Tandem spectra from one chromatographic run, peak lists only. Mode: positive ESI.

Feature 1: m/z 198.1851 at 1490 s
69.0699, int 3694
72.0473, int 412
86.1072, int 806
93.0723, int 3118
95.1096, int 3046
112.0498, int 848
118.9934, int 463
121.1521, int 2844
128.1723, int 1558
135.1169, int 982
154.0564, int 732
155.1526, int 1288
156.0299, int 7324
156.9819, int 10000
161.1316, int 630
170.1534, int 676

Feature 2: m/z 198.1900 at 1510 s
69.0712, int 3602
83.0590, int 6214
95.0853, int 3234
96.0773, int 543
97.0474, int 5943
100.1311, int 1008
107.1192, int 3758
110.9659, int 2404
114.0834, int 1453
121.1339, int 3203
122.8832, int 428
125.0019, int 2035
127.1673, int 428
137.1645, int 1829
141.1517, int 1440
149.9260, int 468
153.0303, int 1383
155.0069, int 1457
156.0075, int 2480
157.0210, int 10000
158.1551, int 682
161.0993, int 988
170.0505, int 962

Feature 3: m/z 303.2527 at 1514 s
93.0731, int 426
95.0828, int 5337
97.0337, int 1891
103.1429, int 1982
109.1054, int 4404
116.9501, int 802
123.1194, int 4116
137.1264, int 1000
145.0388, int 410
149.0925, int 536
150.0791, int 488
153.9435, int 445
211.0563, int 3435
229.1755, int 10000
236.0655, int 1393
243.0594, int 646
258.0902, int 420
260.8944, int 418
261.7126, int 9565
262.7413, int 1870

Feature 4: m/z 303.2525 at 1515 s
89.0707, int 1559
95.1066, int 4934
97.0714, int 1932
103.0307, int 1109
109.1326, int 4661
111.1285, int 1053
124.9699, int 758
137.1765, int 952
157.0987, int 739
159.1850, int 787
173.0936, int 606
174.0783, int 927
177.1009, int 404
193.2230, int 504
211.0615, int 3696
229.1293, int 5029
234.8878, int 816
235.9386, int 458
243.0221, int 634
256.1069, int 449
257.1715, int 560
258.9417, int 584
260.8116, int 883
261.7919, int 10000
262.9066, int 908
267.0978, int 694
274.0783, int 866

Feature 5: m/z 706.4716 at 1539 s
247.0883, int 5947
279.0596, int 1650
291.1538, int 10000
299.2531, int 1599
317.0513, int 1254
327.1020, int 3633
339.2394, int 1256
403.3089, int 1204
413.4670, int 1818
429.0634, int 2751
442.3934, int 1229
447.2126, int 1348
453.3972, int 4512
454.1281, int 1339
513.3884, int 2040
535.3729, int 2600
569.7620, int 1815
570.8760, int 4441
573.1903, int 2649
579.3267, int 5854
580.4349, int 1376
612.6702, int 1349
636.7381, int 3831
645.9049, int 1528
659.3657, int 2291
660.2785, int 2512
661.1389, int 5659
662.2313, int 1270

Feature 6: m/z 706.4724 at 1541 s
210.8695, int 1528
237.2723, int 1552
291.1513, int 10000
305.1400, int 871
327.1266, int 2200
335.2485, int 3108
336.1304, int 910
343.0431, int 1047
427.2802, int 1072
453.2648, int 2312
500.9455, int 1024
535.1823, int 1486
556.5067, int 970
561.0258, int 854
565.6934, int 1097
570.8143, int 2081
579.1810, int 5249
580.3598, int 4976
620.4728, int 946
622.5307, int 923
636.5219, int 1929
637.7231, int 1376
647.9376, int 1433
659.2620, int 3342
660.9811, int 9292
663.7218, int 1765
669.6273, int 844
671.5375, int 1088

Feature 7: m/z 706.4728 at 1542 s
235.2789, int 1632
247.0672, int 3916
265.2202, int 1870
289.1283, int 1609
291.0941, int 7832
299.1237, int 1766
315.1833, int 1362
327.2202, int 5391
373.2155, int 1934
431.6781, int 2834
453.0234, int 5674
484.9522, int 1396
535.2000, int 1655
559.0789, int 1636
568.7201, int 2856
570.5419, int 1359
579.2893, int 10000
580.4399, int 4465
585.3173, int 1953
636.7322, int 1785
643.2816, int 1366
645.4039, int 1462
659.6739, int 1409
660.2471, int 1512
661.1179, int 6113
662.1534, int 2052
665.2788, int 2310
668.8422, int 2876

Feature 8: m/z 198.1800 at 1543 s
83.0793, int 4757
86.0802, int 761
97.0925, int 5837
107.1382, int 2338
110.1298, int 1616
122.0788, int 691
135.1158, int 1423
137.0724, int 1423
141.1357, int 2430
142.0593, int 1857
155.0665, int 1467
155.9782, int 5141
156.8484, int 10000
157.9929, int 1030
161.0114, int 1621
163.0114, int 1721
167.9724, int 540

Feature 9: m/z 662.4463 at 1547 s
205.0468, int 1702
235.2481, int 1650
247.0413, int 1295
279.1469, int 2145
291.1596, int 10000
291.9358, int 1305
334.9229, int 1335
335.9916, int 1022
338.2048, int 970
368.1519, int 1373
410.7155, int 895
458.9568, int 958
477.3289, int 1272
491.0523, int 911
526.7466, int 2695
529.1996, int 1070
536.8422, int 942
588.6603, int 829
593.0437, int 1848
594.7963, int 2220
595.3311, int 985
603.3292, int 1971
614.9038, int 2275
615.9188, int 2150
616.8091, int 1935
617.4080, int 4424
618.4391, int 1667
626.2154, int 967

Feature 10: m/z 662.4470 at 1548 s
191.0785, int 969
205.0753, int 2209
221.0845, int 1213
234.9008, int 2734
264.9272, int 1494
267.1060, int 1106
271.1549, int 1421
278.9150, int 1150
289.2966, int 1406
291.2260, int 10000
292.2834, int 1553
299.0987, int 1538
307.2332, int 866
317.7560, int 1267
333.9678, int 2241
335.0392, int 1118
375.9551, int 1085
491.0280, int 2288
492.3044, int 1428
526.7719, int 4065
573.3136, int 857
593.7784, int 2607
594.7052, int 4463
607.3571, int 1450
614.7914, int 1885
615.4131, int 1509
616.6708, int 4458
617.1962, int 8154

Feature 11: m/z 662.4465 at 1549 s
205.2339, int 1307
247.2327, int 3484
289.2898, int 2241
291.2316, int 7939
294.3272, int 1008
317.8942, int 1401
335.0372, int 1995
335.6882, int 1360
336.3007, int 2465
458.7880, int 6963
485.2781, int 940
491.2586, int 2203
492.2095, int 1742
517.9011, int 2363
525.1224, int 1211
573.9225, int 1008
585.4705, int 1895
593.0303, int 1147
593.7927, int 1899
594.6852, int 2126
595.1922, int 1004
607.2274, int 2554
613.1831, int 1055
614.9584, int 5210
617.1171, int 10000
618.1094, int 1214
620.1572, int 2195
624.0858, int 1079

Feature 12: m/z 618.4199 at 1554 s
193.1496, int 984
209.0102, int 671
211.0333, int 494
235.2787, int 955
247.2427, int 2776
253.1134, int 482
265.0695, int 490
283.0923, int 770
291.0697, int 10000
292.3010, int 813
335.2003, int 1243
345.1572, int 612
359.2543, int 956
414.8357, int 1004
447.0821, int 3506
448.3126, int 510
480.9311, int 508
482.7609, int 2386
528.9943, int 930
549.0710, int 1245
550.9106, int 2681
559.7915, int 634
571.0953, int 1104
571.8371, int 1164
572.6024, int 864
573.1500, int 7124
573.7625, int 1179
574.4389, int 818

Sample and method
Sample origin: Thalassiosira pseudonana
Mass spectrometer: Thermo Scientific LTQ FT Ultra
Extract: 90:10 water:acetonitrile
Method: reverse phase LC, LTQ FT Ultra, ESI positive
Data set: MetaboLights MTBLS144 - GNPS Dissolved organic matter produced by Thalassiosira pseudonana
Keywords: Thalassiosira pseudonana
